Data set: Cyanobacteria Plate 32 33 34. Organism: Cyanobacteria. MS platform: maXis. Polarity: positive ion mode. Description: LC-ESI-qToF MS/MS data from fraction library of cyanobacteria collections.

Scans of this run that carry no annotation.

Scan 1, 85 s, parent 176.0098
>40% | 116.005, 146.007
10-40% | 97.994, 101.003, 107.000, 117.002, 125.011, 137.001, 147.007
<10% | 138.997

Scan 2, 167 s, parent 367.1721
>40% | 367.173
10-40% | 365.118
<10% | 135.082, 147.080, 147.118, 156.084, 160.080, 169.044, 173.059, 179.107, 180.136, 185.112, 187.101, 189.096, 190.097, 207.096, 213.130, 219.133, 225.111, 247.121, 289.136, 297.150, 333.204, 336.148, 347.084, 350.230, 351.188, 365.204

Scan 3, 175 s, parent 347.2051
>40% | 347.204
10-40% | 163.074
<10% | 105.071, 106.075, 107.083, 131.084, 145.064, 151.098, 155.083, 164.075, 171.086, 177.089, 180.098, 185.115, 196.096, 208.101, 239.123, 240.127, 250.152, 257.127, 261.130, 285.124, 295.164, 299.166, 303.131, 329.143, 331.193, 345.165

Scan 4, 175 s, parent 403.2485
>40% | 100.113, 138.091, 154.123, 170.118, 188.053, 204.047, 386.245, 401.252
10-40% | 114.126, 123.015, 123.079, 137.045, 149.031, 151.007, 156.102, 162.036, 171.120, 177.060, 185.165, 186.037, 186.150, 205.053, 205.080, 213.159, 222.060, 372.287, 386.745, 403.247

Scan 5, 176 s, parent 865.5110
>40% | 114.128, 865.510
10-40% | 115.130, 154.124, 170.117
<10% | 113.016, 138.091, 171.115, 186.150, 188.052, 192.140, 211.052, 241.191, 253.065, 257.124, 260.160, 271.073, 381.176, 470.202, 502.234, 522.297, 625.329, 727.503, 759.540, 773.465, 774.469, 805.494, 833.482

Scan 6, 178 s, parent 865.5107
>40% | 114.128, 865.511
10-40% | 113.016, 115.131, 260.163, 606.459
<10% | 133.094, 154.121, 170.117, 211.051, 213.196, 227.134, 241.193, 253.062, 277.194, 287.163, 297.130, 334.217, 495.257, 502.238, 539.325, 565.301, 638.487, 773.471, 775.476, 847.498, 862.524, 863.450

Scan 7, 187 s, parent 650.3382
>40% | 200.128, 285.182, 446.266
10-40% | 134.096, 168.102, 279.171, 286.184, 447.270, 650.338
<10% | 100.113, 170.117, 188.052, 201.131, 214.144, 216.102, 257.187, 258.191, 280.174, 299.197, 315.172, 366.163, 393.254, 393.755, 394.262

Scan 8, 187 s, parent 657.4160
>40% | 340.260, 453.345
10-40% | 100.113, 185.165, 213.160, 341.264, 439.330, 454.346
<10% | 114.128, 186.166, 188.052, 210.149, 326.243, 400.261, 400.767, 401.269, 401.771, 440.334, 455.347

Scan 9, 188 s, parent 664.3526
>40% | 299.198, 460.282, 664.355
10-40% | 168.102, 186.113, 214.144, 271.202, 300.200
<10% | 214.108, 215.147, 216.102, 293.187, 461.284

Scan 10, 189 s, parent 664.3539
>40% | 214.145, 299.198, 460.282, 664.354
10-40% | 168.102, 186.112, 271.202, 300.200, 461.285
<10% | 214.107, 215.148, 216.103, 293.186

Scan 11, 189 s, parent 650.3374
>40% | 200.128, 285.182, 446.265, 650.338
10-40% | 134.096, 168.102, 214.144, 257.186, 279.171, 286.183, 447.269
<10% | 135.100, 170.117, 186.113, 188.053, 190.068, 201.131, 205.078, 215.147, 216.103, 299.195, 315.170, 316.176, 366.162, 393.251, 393.751, 394.261, 400.259

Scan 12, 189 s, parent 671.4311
>40% | 100.112, 354.276, 467.360
10-40% | 227.176, 355.278, 453.343, 468.363
<10% | 101.115, 114.127, 199.181, 210.149, 228.161, 313.248, 340.261, 341.245, 398.266, 400.260, 400.764, 401.268, 454.346, 545.329, 671.433

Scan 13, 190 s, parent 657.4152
>40% | 326.244, 340.260, 439.328
10-40% | 100.112, 185.166, 213.160, 327.245, 341.263, 440.330, 453.343, 454.344
<10% | 114.092, 114.127, 130.086, 142.085, 186.166, 188.054, 196.132, 210.148, 211.151, 214.161, 400.259, 400.761, 401.270, 455.348

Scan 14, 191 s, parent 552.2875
>40% | 345.185, 355.146
10-40% | 170.154, 198.150, 291.148, 293.145, 356.148, 357.143, 552.287
<10% | 114.128, 116.106, 154.086, 166.085, 181.133, 188.053, 199.151, 208.111, 227.095, 263.115, 273.137, 281.188, 292.150, 337.135, 346.189, 358.147, 393.254, 400.262, 488.288

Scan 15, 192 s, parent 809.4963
>40% | 807.482, 809.496
<10% | 114.126, 155.118, 188.053, 205.079, 237.160, 559.334, 805.534

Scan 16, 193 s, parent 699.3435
>40% | 209.129, 684.462, 699.339
10-40% | 134.097, 165.092, 191.118, 201.072, 210.133, 227.138, 234.149, 262.146, 273.126, 276.233, 407.237, 409.212, 424.263, 425.252, 488.276, 492.249, 493.258, 607.335, 623.339, 635.348, 636.346, 666.446, 685.464, 687.340, 696.382

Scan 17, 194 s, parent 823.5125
>40% | 821.498, 823.513
<10% | 749.406, 750.414, 751.417

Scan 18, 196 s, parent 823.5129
>40% | 821.498, 823.513
<10% | 538.284

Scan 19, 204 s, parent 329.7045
>40% | 188.053, 205.080, 214.144, 327.228
10-40% | 100.112, 132.101, 150.120, 168.138, 186.149, 189.056, 196.134, 210.151, 215.147, 329.704
<10% | 147.116, 169.142, 171.112, 173.030, 186.112, 187.151, 190.048, 197.137, 206.083, 236.125, 273.185, 277.178, 299.233, 323.234

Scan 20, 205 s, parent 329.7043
>40% | 188.053, 205.080, 214.144
10-40% | 100.112, 132.102, 150.120, 168.138, 186.148, 189.056, 196.133, 210.148, 327.229, 329.704
<10% | 120.081, 128.107, 173.031, 187.151, 190.049, 197.136, 206.083, 215.147, 273.185, 299.233, 323.236

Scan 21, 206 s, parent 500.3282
>40% | 329.703, 330.205
10-40% | 134.096, 150.093, 150.118, 168.137, 186.149, 188.052, 189.056, 196.132, 205.080, 210.149, 214.143, 241.189, 280.128, 287.178, 305.188, 322.695, 327.228, 330.704, 341.241, 345.188, 454.327
<10% | 100.110, 112.074, 170.096, 385.341, 469.168

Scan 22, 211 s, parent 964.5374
>40% | 150.091, 215.118, 243.113, 420.193, 946.529, 947.531
10-40% | 187.123, 244.116, 265.155, 283.169, 308.128, 309.181, 350.244, 396.249, 421.196, 551.285, 747.409, 948.536
<10% | 120.080, 216.119, 266.155, 284.172, 311.176, 328.201, 364.222, 378.238, 748.409, 949.534

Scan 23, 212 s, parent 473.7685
>40% | 150.091, 170.095, 371.232
10-40% | 151.095, 169.134, 172.132, 187.124, 200.129, 215.118, 244.116, 265.152, 283.170, 329.703, 350.251, 362.225, 371.735, 385.226, 396.250, 459.766, 473.764
<10% | 99.084, 152.099, 186.151, 187.143, 188.053, 308.125, 362.730, 468.092

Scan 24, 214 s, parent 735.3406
>40% | 671.342, 735.342
10-40% | 672.346
<10% | 165.090, 507.258, 673.352

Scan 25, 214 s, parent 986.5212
>40% | 986.523
10-40% | 858.530
<10% | 150.090, 151.093, 187.124, 199.148, 215.117, 229.998, 243.111, 244.116, 291.166, 340.259, 370.234, 383.171, 500.114, 566.312, 569.290, 658.393, 696.350, 942.492, 943.504, 947.550, 948.536, 949.537, 964.387, 965.404, 966.389, 967.499

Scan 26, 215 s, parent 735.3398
>40% | 671.343, 735.338
10-40% | 672.344, 733.473
<10% | 134.096, 165.089, 227.140, 391.206, 493.321, 493.822, 494.310, 673.346, 714.358, 715.368

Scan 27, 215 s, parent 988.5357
>40% | 988.536
10-40% | 986.518
<10% | 167.085, 209.124, 217.135, 228.160, 245.127, 246.125, 310.142, 354.271, 378.226, 422.208, 440.260, 502.747, 569.301, 575.279, 640.422, 789.414, 942.503, 943.483, 944.507, 946.505, 949.547, 950.551, 968.383, 969.528, 970.529, 971.543

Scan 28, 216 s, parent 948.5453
>40% | 150.091, 217.134, 245.129, 265.156, 350.244, 422.208, 948.544
10-40% | 167.081, 172.113, 187.123, 189.139, 215.119, 218.136, 243.112, 246.132, 266.156, 283.167, 309.182, 310.141, 313.191, 364.222, 378.236, 396.250, 420.192, 421.194, 423.207, 551.285, 946.534

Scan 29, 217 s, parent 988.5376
>40% | 986.520, 988.537
<10% | 164.109, 209.125, 215.120, 229.997, 243.120, 245.130, 264.115, 267.163, 370.233, 373.190, 530.273, 654.325, 654.369, 680.373, 698.379, 858.526, 926.504, 942.487, 944.517, 945.502, 946.508, 948.538, 949.544, 950.548, 967.551, 970.517

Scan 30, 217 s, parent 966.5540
>40% | 150.091, 217.133, 245.129, 265.155, 309.181, 422.210, 946.528, 948.543, 949.546
10-40% | 172.111, 189.140, 215.118, 218.136, 243.112, 246.131, 266.161, 283.168, 285.194, 313.191, 350.244, 378.239, 396.252, 420.192, 423.211, 747.407, 749.421, 947.532, 950.547
